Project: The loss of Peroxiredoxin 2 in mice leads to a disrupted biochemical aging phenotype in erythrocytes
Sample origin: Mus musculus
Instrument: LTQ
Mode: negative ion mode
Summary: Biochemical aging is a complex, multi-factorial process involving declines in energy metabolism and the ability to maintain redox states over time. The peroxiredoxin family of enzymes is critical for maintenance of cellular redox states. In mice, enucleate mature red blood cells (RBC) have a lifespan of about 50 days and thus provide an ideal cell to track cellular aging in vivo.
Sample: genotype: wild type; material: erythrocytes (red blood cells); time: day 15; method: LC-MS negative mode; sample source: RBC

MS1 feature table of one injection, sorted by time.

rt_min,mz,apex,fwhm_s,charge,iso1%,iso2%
3.86,450.5,1.3e3,3,-,-,-
3.86,385.8,1.1e3,3,-,-,-
3.87,312.9,4.2e3,4,-,-,-
3.87,524.2,1.7e3,3,-,-,-
3.87,206.2,1.4e3,5,-,-,-
3.87,266.2,1.3e3,7,-,-,-
3.89,246.4,1.5e3,3,-,-,-
3.89,395.6,1.4e3,4,-,-,-
3.89,259.2,9.9e2,2,-,-,-
3.90,350.4,1.7e3,6,-,-,-
3.90,384.9,1.1e3,4,-,-,-
3.90,457.8,1.1e3,7,-,-,-
3.90,532.4,1.0e3,1,-,-,-
3.90,494.8,9.7e2,4,-,-,-
3.90,480.2,9.6e2,6,-,-,-
3.90,363.1,1.3e3,8,-,-,-
3.90,517.4,1.1e3,5,-,-,-
3.91,242.2,2.4e3,6,-,-,-
3.91,313.4,2.4e3,1,-,-,-
3.91,418.8,1.8e3,3,-,-,-
3.91,316.5,1.6e3,4,-,-,-
3.91,386.8,1.0e3,4,-,-,-
3.92,372.9,2.5e3,6,-,-,-
3.92,295.2,1.5e3,9,-,-,-
3.92,508.8,1.4e3,2,1,41,-
3.92,244.1,1.1e3,6,-,-,-
3.92,474.6,1.1e3,2,-,-,-
3.92,521.8,1.0e3,2,-,-,-
3.92,370.9,1.0e3,7,-,-,-
3.93,558.9,1.3e3,5,-,-,-
3.93,502.7,1.1e3,2,-,-,-
3.93,538.7,1.0e3,5,-,-,-
3.93,443.7,9.6e2,3,-,-,-
3.93,373.5,1.5e3,7,-,-,-
3.93,308.9,1.2e3,6,-,-,-
3.93,407.6,1.1e3,3,-,-,-
3.93,410.9,9.8e2,4,-,-,-
3.94,431.0,1.0e3,6,-,-,-
3.94,703.6,1.0e3,9,-,-,-
3.95,111.2,3.2e3,8,-,-,-
3.95,348.6,1.1e3,6,-,-,-
3.95,436.4,9.7e2,5,-,-,-
3.96,312.7,3.0e3,5,-,-,-
3.96,418.3,3.0e3,4,-,-,-
3.96,498.3,1.5e3,3,-,-,-
3.96,221.1,1.2e3,15,-,-,-
3.96,529.6,1.1e3,2,-,-,-
3.96,375.3,1.1e3,5,-,-,-
3.96,405.9,1.1e3,5,-,-,-
3.96,310.1,1.0e3,2,-,-,-
3.96,202.2,2.7e3,3,-,-,-
3.96,266.4,1.4e3,13,-,-,-
3.96,246.9,1.3e3,7,-,-,-
3.96,303.3,1.0e3,5,-,-,-
3.97,518.2,2.5e3,3,-,-,-
3.97,302.9,1.0e3,7,-,-,-
3.97,303.9,9.8e2,5,-,-,-
3.98,242.2,1.0e4,2,-,-,-
3.98,331.4,1.4e3,2,-,-,-
3.98,427.9,1.1e3,5,-,-,-
3.98,350.1,1.1e3,3,-,-,-
3.99,250.9,3.9e3,5,-,-,-
3.99,241.2,2.8e3,17,-,-,-
3.99,298.1,2.2e3,2,-,-,-
3.99,583.7,9.6e2,3,-,-,-
3.99,456.5,1.9e3,7,-,-,-
3.99,341.1,1.6e3,4,-,-,-
3.99,345.1,1.6e3,4,-,-,-
3.99,273.0,1.5e3,6,-,-,-
3.99,264.1,1.2e3,12,-,-,-
3.99,578.6,1.1e3,4,-,-,-
3.99,493.3,1.1e3,3,-,-,-
3.99,429.2,1.1e3,8,-,-,-
4.00,477.9,2.2e3,4,-,-,-
4.00,417.0,1.6e3,4,-,-,-
4.00,272.7,1.5e3,11,-,-,-
4.00,314.6,1.2e3,3,-,-,-
4.00,398.5,1.2e3,3,-,-,-
4.00,357.3,1.1e3,2,-,-,-
4.01,275.0,1.7e3,7,-,-,-
4.01,496.5,1.3e3,5,-,-,-
4.01,315.5,1.3e3,4,-,-,-
4.01,327.1,1.2e3,4,-,-,-
4.01,387.5,1.1e3,2,-,-,-
4.02,480.0,1.3e3,4,-,-,-
4.02,396.0,1.2e3,7,-,-,-
4.02,280.5,1.1e3,4,-,-,-
4.02,554.9,1.0e3,3,-,-,-
4.02,684.4,1.0e3,2,-,-,-
4.02,604.0,9.7e2,2,-,-,-
4.02,418.6,2.3e3,4,-,-,-
4.02,501.7,1.1e3,4,-,-,-
4.02,449.5,1.1e3,5,-,-,-
4.03,376.7,1.2e3,2,-,-,-
4.03,344.5,1.1e3,4,-,-,-
4.03,300.4,9.8e2,13,-,-,-
4.03,601.1,9.7e2,2,-,-,-
4.04,223.1,1.9e3,14,-,-,-
4.04,250.2,1.8e3,7,-,-,-
4.04,285.3,1.4e3,24,-,-,-
